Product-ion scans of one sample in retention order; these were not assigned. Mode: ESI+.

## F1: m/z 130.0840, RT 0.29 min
84.041: 7; 84.076: 29; 85.060: 1; 85.079: 3; 113.060: 1; 130.084: 100

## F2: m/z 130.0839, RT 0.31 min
82.059: 4; 84.040: 11; 84.077: 46; 85.084: 4; 86.094: 3; 127.965: 4; 130.085: 100

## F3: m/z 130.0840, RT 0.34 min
84.036: 3; 84.076: 14; 84.953: 4; 86.093: 11; 88.019: 8; 130.083: 100

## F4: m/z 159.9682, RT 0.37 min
85.023: 42; 90.942: 85; 95.081: 36; 97.967: 62; 131.112: 58; 132.013: 44; 132.955: 65; 134.055: 60; 140.965: 20; 142.046: 100; 150.068: 45; 159.969: 58

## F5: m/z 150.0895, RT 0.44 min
104.046: 23; 121.063: 9; 132.000: 7; 135.068: 8; 135.098: 10; 140.053: 13; 150.089: 100

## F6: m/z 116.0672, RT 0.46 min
74.933: 7; 75.021: 35; 81.026: 2; 93.033: 34; 97.065: 6; 111.043: 4; 116.068: 100

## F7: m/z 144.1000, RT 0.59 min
84.956: 20; 102.968: 8; 127.111: 8; 132.032: 7; 144.100: 100

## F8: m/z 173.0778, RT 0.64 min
84.959: 24; 102.966: 7; 123.020: 12; 125.962: 8; 132.982: 10; 136.090: 9; 139.002: 8; 143.989: 6; 150.986: 5; 154.001: 10; 167.006: 5; 173.077: 100

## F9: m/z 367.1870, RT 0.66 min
142.925: 33; 160.078: 100; 194.911: 27; 203.055: 41; 212.022: 27; 234.990: 22; 236.993: 36; 249.049: 36; 260.104: 41; 261.063: 33; 277.045: 28; 304.918: 25; 307.998: 48; 322.144: 80

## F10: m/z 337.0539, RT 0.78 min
104.032: 8; 116.066: 8; 165.090: 11; 177.052: 13; 185.098: 8; 192.884: 7; 251.086: 10; 252.074: 6; 255.965: 10; 290.946: 5; 335.106: 10; 335.134: 16; 337.054: 100

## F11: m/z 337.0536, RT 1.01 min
157.092: 4; 191.998: 3; 225.053: 4; 231.048: 3; 232.104: 3; 237.018: 3; 282.885: 5; 290.986: 3; 296.974: 3; 319.043: 5; 334.316: 4; 337.055: 100

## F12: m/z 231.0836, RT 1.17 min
158.043: 14; 158.998: 7; 172.941: 10; 207.017: 7; 231.083: 100

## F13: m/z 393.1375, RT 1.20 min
87.060: 7; 106.037: 7; 130.050: 8; 169.083: 8; 221.041: 7; 232.138: 8; 234.019: 6; 234.074: 6; 243.868: 8; 278.119: 10; 285.010: 9; 317.999: 6; 335.139: 6; 362.042: 8; 363.684: 12; 371.051: 9; 375.153: 6; 393.138: 100

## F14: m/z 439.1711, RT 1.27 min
94.977: 8; 127.034: 14; 146.050: 7; 148.071: 19; 160.075: 33; 184.075: 7; 190.094: 6; 191.115: 18; 209.140: 8; 218.073: 7; 275.102: 10; 279.041: 7; 305.186: 9; 320.023: 7; 337.049: 7; 371.029: 10; 437.163: 39; 439.175: 100

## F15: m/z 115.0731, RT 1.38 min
90.945: 8; 97.061: 62; 100.933: 3; 112.966: 7; 115.073: 100

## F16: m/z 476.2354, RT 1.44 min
87.043: 4; 89.056: 10; 103.037: 5; 163.079: 5; 175.094: 6; 177.055: 9; 177.107: 10; 230.085: 5; 251.149: 8; 261.085: 5; 272.981: 4; 279.135: 6; 297.155: 100; 298.155: 18; 319.135: 17; 397.099: 4; 474.163: 5; 476.233: 17

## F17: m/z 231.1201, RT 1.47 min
87.004: 10; 98.065: 10; 143.034: 9; 171.001: 20; 177.061: 8; 185.981: 14; 187.035: 9; 190.088: 10; 215.772: 18; 220.007: 10; 220.992: 10; 223.044: 11; 231.119: 100

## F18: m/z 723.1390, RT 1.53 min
125.056: 7; 145.026: 20; 147.043: 7; 177.055: 74; 178.028: 7; 178.058: 27; 199.029: 22; 233.024: 23; 267.005: 7; 278.047: 7; 297.069: 8; 337.053: 43; 338.057: 10; 389.093: 6; 391.059: 6; 409.076: 100; 410.082: 21; 411.078: 7

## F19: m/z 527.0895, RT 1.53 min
98.970: 14; 127.038: 15; 128.078: 13; 177.052: 67; 199.024: 12; 223.127: 12; 236.022: 17; 285.013: 20; 305.157: 19; 309.011: 12; 342.128: 11; 360.064: 12; 363.158: 34; 373.097: 14; 409.075: 13; 524.175: 14; 524.227: 14; 525.211: 100

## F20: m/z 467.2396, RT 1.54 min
101.065: 6; 105.032: 4; 147.034: 3; 149.060: 3; 160.074: 10; 164.107: 3; 177.054: 16; 188.065: 3; 202.085: 9; 212.106: 6; 231.130: 3; 252.040: 7; 288.152: 3; 346.978: 4; 351.143: 5; 369.050: 4; 449.170: 3; 467.237: 100

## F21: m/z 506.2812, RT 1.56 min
89.055: 18; 105.028: 5; 127.035: 6; 133.084: 25; 138.102: 4; 140.074: 5; 177.112: 16; 209.131: 5; 279.135: 5; 283.175: 7; 327.201: 100; 328.202: 22; 329.207: 4; 348.115: 4; 472.015: 7; 503.204: 4; 504.233: 4; 506.282: 54

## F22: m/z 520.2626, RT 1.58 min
103.037: 35; 133.082: 26; 175.087: 9; 177.055: 14; 177.112: 10; 213.038: 8; 221.138: 9; 237.024: 9; 273.083: 11; 325.087: 8; 341.182: 100; 342.182: 33; 351.094: 9; 353.155: 10; 467.203: 9; 507.496: 10; 518.227: 9; 520.266: 54

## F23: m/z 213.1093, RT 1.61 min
155.043: 3; 155.071: 7; 158.997: 4; 163.015: 5; 166.051: 5; 191.040: 7; 195.176: 6; 213.109: 100

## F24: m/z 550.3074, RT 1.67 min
85.019: 4; 89.056: 28; 133.083: 19; 177.051: 3; 177.109: 9; 221.140: 4; 241.100: 3; 283.173: 9; 352.095: 4; 371.232: 100; 372.236: 16; 386.080: 5; 393.207: 5; 409.074: 7; 467.210: 4; 535.263: 4; 548.255: 5; 550.311: 58

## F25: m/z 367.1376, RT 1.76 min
89.049: 7; 117.064: 7; 126.996: 9; 132.088: 11; 147.045: 6; 189.036: 7; 201.081: 7; 207.042: 11; 207.064: 7; 215.019: 9; 261.155: 9; 263.096: 6; 263.127: 40; 266.046: 6; 343.111: 7; 344.892: 7; 348.101: 7; 367.140: 100

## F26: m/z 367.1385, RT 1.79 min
85.025: 8; 126.997: 21; 148.119: 6; 158.995: 8; 174.968: 6; 207.110: 6; 208.963: 6; 230.022: 8; 231.051: 6; 263.126: 64; 273.101: 6; 283.174: 5; 305.135: 9; 307.011: 6; 315.099: 5; 324.154: 6; 331.163: 7; 367.139: 100

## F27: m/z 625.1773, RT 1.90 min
325.072: 30; 337.070: 25; 355.081: 31; 367.084: 49; 385.093: 37; 409.099: 33; 421.096: 19; 439.101: 25; 469.114: 40; 487.126: 90; 488.126: 22; 505.136: 37; 511.131: 20; 571.137: 20; 589.160: 48; 607.167: 95; 608.170: 44; 625.181: 100

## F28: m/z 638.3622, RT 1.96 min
89.056: 49; 109.094: 17; 115.035: 20; 133.083: 62; 168.046: 18; 177.053: 25; 177.116: 22; 181.066: 19; 295.048: 17; 459.246: 23; 459.285: 64; 460.288: 30; 461.281: 19; 489.153: 20; 555.260: 20; 597.270: 18; 636.309: 22; 638.370: 100

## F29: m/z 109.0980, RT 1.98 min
98.506: 19; 109.098: 100

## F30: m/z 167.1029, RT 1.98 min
83.002: 11; 124.083: 11; 131.068: 7; 150.085: 4; 151.090: 7; 162.009: 15; 167.101: 100

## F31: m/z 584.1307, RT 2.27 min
153.070: 23; 177.041: 32; 177.057: 55; 213.088: 31; 313.069: 62; 353.101: 39; 365.065: 28; 369.033: 32; 387.033: 44; 405.044: 24; 429.047: 28; 433.117: 38; 434.119: 39; 437.086: 73; 455.102: 100; 467.109: 30; 518.098: 29; 584.134: 88

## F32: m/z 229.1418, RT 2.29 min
81.030: 6; 115.084: 7; 127.008: 4; 147.105: 6; 204.964: 7; 217.075: 4; 229.142: 100

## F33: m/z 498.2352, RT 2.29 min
121.096: 15; 121.111: 14; 135.091: 16; 149.098: 22; 152.072: 22; 153.072: 16; 170.083: 20; 183.105: 14; 183.148: 33; 247.118: 15; 287.145: 14; 341.163: 17; 388.169: 15; 465.180: 19; 480.226: 16; 495.177: 15; 495.231: 21; 498.234: 100

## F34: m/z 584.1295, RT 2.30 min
133.084: 43; 143.026: 42; 174.043: 50; 177.054: 67; 183.014: 38; 219.030: 41; 254.988: 39; 261.016: 39; 285.061: 37; 285.107: 41; 307.107: 45; 313.076: 100; 406.039: 61; 410.984: 41; 433.104: 42; 455.106: 55; 467.102: 49; 581.176: 38

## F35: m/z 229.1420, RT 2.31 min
118.959: 4; 132.014: 5; 145.062: 7; 151.108: 5; 153.010: 5; 163.939: 6; 167.024: 6; 169.077: 5; 172.049: 6; 181.947: 11; 186.990: 3; 187.134: 5; 204.970: 18; 205.004: 3; 216.120: 5; 229.139: 100

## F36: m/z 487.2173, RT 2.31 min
107.081: 5; 121.101: 14; 133.078: 8; 135.116: 6; 137.065: 6; 149.092: 5; 158.072: 5; 197.098: 5; 198.043: 9; 207.066: 5; 277.151: 6; 289.056: 5; 363.157: 6; 393.099: 12; 454.216: 5; 464.120: 5; 485.194: 7; 487.216: 100

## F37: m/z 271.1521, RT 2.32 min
121.057: 1; 129.071: 1; 130.998: 1; 138.062: 1; 165.132: 1; 170.997: 1; 179.107: 1; 181.163: 1; 204.026: 1; 209.066: 1; 213.109: 1; 225.185: 1; 229.078: 1; 237.055: 1; 250.063: 2; 252.100: 1; 261.026: 1; 271.152: 100

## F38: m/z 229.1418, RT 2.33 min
128.947: 10; 181.927: 6; 186.030: 8; 186.955: 6; 204.967: 8; 213.144: 8; 213.954: 19; 229.141: 100

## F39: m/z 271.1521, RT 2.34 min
115.077: 2; 121.098: 1; 191.026: 1; 191.058: 1; 198.036: 1; 201.007: 2; 206.992: 1; 213.108: 2; 229.076: 1; 237.027: 1; 244.024: 2; 244.080: 2; 247.032: 2; 247.076: 1; 251.051: 1; 254.059: 2; 269.073: 2; 271.153: 100

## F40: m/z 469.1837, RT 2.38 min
127.035: 12; 131.044: 14; 146.102: 12; 191.081: 69; 289.125: 27; 305.000: 11; 307.133: 82; 308.122: 11; 325.139: 100; 326.138: 23; 349.145: 11; 407.184: 15; 415.147: 19; 433.168: 45; 434.165: 14; 451.172: 84; 452.185: 20; 467.237: 19

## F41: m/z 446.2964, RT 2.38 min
89.055: 8; 95.051: 7; 103.071: 24; 133.086: 7; 147.098: 13; 148.102: 8; 177.110: 17; 230.123: 6; 231.052: 6; 265.162: 9; 281.087: 6; 341.215: 8; 429.269: 70; 430.229: 6; 430.274: 11; 431.283: 7; 441.219: 6; 446.299: 100

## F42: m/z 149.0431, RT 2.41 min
75.021: 5; 115.002: 4; 115.051: 4; 121.104: 7; 133.013: 19; 149.045: 100

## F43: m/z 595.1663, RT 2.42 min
151.038: 12; 177.051: 17; 287.055: 65; 288.059: 27; 313.071: 78; 328.053: 14; 343.082: 100; 344.083: 18; 367.084: 25; 410.105: 17; 427.096: 26; 445.113: 23; 446.120: 18; 449.112: 46; 450.107: 19; 463.122: 90; 464.132: 38; 595.174: 60

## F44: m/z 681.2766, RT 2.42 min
140.067: 24; 168.084: 12; 172.041: 16; 206.075: 15; 213.073: 15; 259.106: 62; 260.130: 15; 273.121: 17; 301.125: 32; 302.117: 15; 319.130: 88; 320.135: 54; 337.143: 100; 338.144: 19; 345.131: 18; 354.134: 14; 363.163: 13; 663.272: 14

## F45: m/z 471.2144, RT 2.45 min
83.043: 5; 99.042: 7; 105.031: 7; 105.067: 7; 160.076: 20; 161.079: 4; 167.062: 5; 177.058: 5; 184.076: 7; 185.044: 6; 216.040: 5; 235.167: 5; 275.116: 5; 291.196: 5; 312.007: 5; 361.065: 5; 418.105: 5; 471.211: 100

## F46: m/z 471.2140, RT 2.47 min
109.026: 11; 121.096: 21; 129.058: 15; 148.062: 13; 151.084: 10; 160.072: 18; 173.070: 10; 180.089: 15; 185.011: 11; 185.124: 10; 207.162: 10; 224.122: 12; 291.154: 11; 395.067: 13; 452.223: 13; 455.251: 14; 469.291: 11; 471.214: 100

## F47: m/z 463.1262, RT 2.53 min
147.109: 10; 313.069: 67; 314.076: 16; 325.076: 26; 328.062: 18; 343.042: 11; 343.083: 100; 344.079: 15; 345.078: 11; 353.116: 14; 364.058: 17; 367.080: 18; 397.096: 12; 409.095: 27; 427.097: 25; 445.106: 31; 446.114: 13; 463.129: 79

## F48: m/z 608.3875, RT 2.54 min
89.056: 22; 103.035: 6; 133.081: 18; 151.078: 8; 177.056: 7; 177.111: 12; 211.116: 6; 227.049: 6; 317.077: 7; 353.218: 7; 410.080: 5; 412.085: 5; 463.119: 8; 590.192: 6; 591.362: 44; 592.352: 13; 605.225: 10; 608.391: 100

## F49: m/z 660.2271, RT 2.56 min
181.047: 13; 216.094: 14; 228.141: 13; 273.073: 12; 309.086: 18; 339.089: 21; 340.065: 13; 340.086: 23; 351.092: 33; 391.135: 13; 409.133: 18; 453.126: 15; 455.730: 18; 471.143: 15; 640.278: 13; 657.373: 26; 658.360: 18; 660.229: 100

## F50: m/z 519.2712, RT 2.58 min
115.051: 7; 119.084: 8; 121.098: 13; 148.071: 8; 148.090: 5; 160.074: 36; 161.080: 8; 184.078: 7; 191.087: 7; 191.105: 6; 215.107: 6; 337.260: 6; 438.203: 5; 470.203: 7; 493.175: 6; 517.229: 6; 517.291: 7; 519.275: 100

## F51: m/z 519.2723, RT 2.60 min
93.067: 12; 121.097: 12; 133.082: 9; 137.055: 11; 145.097: 10; 149.095: 12; 160.074: 21; 175.095: 8; 190.081: 8; 191.120: 12; 225.183: 12; 234.080: 9; 283.053: 16; 295.067: 8; 313.078: 16; 501.108: 9; 517.304: 12; 519.275: 100

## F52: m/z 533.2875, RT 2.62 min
133.086: 4; 160.074: 11; 197.040: 2; 203.123: 3; 205.131: 2; 217.012: 2; 224.110: 3; 242.095: 2; 323.202: 2; 362.163: 2; 372.170: 2; 431.710: 3; 432.170: 3; 435.221: 2; 447.181: 2; 517.326: 7; 518.338: 4; 533.289: 100

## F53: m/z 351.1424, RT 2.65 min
95.080: 5; 126.997: 18; 188.969: 6; 203.016: 5; 204.023: 5; 229.050: 5; 247.129: 91; 248.130: 7; 261.074: 5; 265.145: 24; 271.058: 12; 280.030: 6; 305.077: 6; 309.063: 8; 313.929: 6; 318.048: 7; 341.073: 21; 351.142: 100

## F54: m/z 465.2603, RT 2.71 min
85.025: 8; 106.059: 4; 107.080: 5; 119.053: 4; 160.077: 25; 165.171: 5; 169.084: 5; 193.021: 5; 203.092: 4; 225.128: 4; 301.068: 15; 303.111: 4; 322.065: 5; 377.145: 5; 420.205: 7; 427.158: 4; 463.249: 6; 465.261: 100

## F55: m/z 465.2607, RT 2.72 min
85.025: 6; 91.034: 6; 97.026: 5; 127.035: 9; 131.063: 7; 147.077: 5; 160.075: 25; 161.077: 6; 194.042: 5; 206.035: 5; 220.111: 5; 224.982: 5; 229.138: 5; 255.130: 7; 259.061: 6; 301.077: 12; 420.198: 21; 465.260: 100

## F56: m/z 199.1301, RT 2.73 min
121.091: 8; 123.074: 8; 153.108: 6; 171.114: 4; 174.970: 6; 176.969: 6; 181.119: 5; 199.129: 100

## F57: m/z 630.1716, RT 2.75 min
85.023: 6; 129.051: 16; 147.062: 7; 153.016: 18; 177.057: 14; 281.066: 6; 303.087: 100; 304.089: 20; 331.100: 8; 345.106: 8; 377.060: 7; 395.067: 9; 431.137: 6; 449.148: 27; 450.148: 6; 465.140: 35; 476.114: 41; 630.169: 19

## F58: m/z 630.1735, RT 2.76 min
85.024: 7; 129.050: 9; 147.065: 8; 153.016: 16; 177.054: 13; 195.031: 6; 303.088: 100; 304.090: 16; 331.102: 6; 377.059: 9; 395.067: 5; 413.127: 4; 431.134: 8; 449.147: 18; 465.141: 24; 476.115: 29; 611.193: 7; 630.175: 13

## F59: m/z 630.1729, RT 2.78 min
85.025: 10; 129.053: 10; 147.064: 10; 153.016: 17; 177.053: 9; 263.058: 5; 303.088: 100; 304.093: 16; 331.100: 4; 345.100: 7; 359.049: 8; 413.129: 4; 431.139: 8; 449.144: 16; 465.142: 25; 476.118: 26; 611.196: 5; 630.172: 18

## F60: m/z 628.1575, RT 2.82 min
109.099: 16; 137.056: 17; 153.014: 18; 177.024: 18; 177.056: 27; 229.054: 16; 286.051: 54; 301.071: 100; 302.075: 48; 303.091: 54; 317.060: 14; 360.018: 14; 375.032: 22; 378.030: 22; 393.045: 17; 463.123: 53; 475.105: 17; 483.098: 16

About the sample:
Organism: Citrus sinensis
Acquired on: maXis 4G
Study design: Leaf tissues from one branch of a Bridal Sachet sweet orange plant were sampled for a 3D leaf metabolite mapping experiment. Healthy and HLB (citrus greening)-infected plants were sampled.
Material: leaf
Extract: ethanol (100%)
Dataset: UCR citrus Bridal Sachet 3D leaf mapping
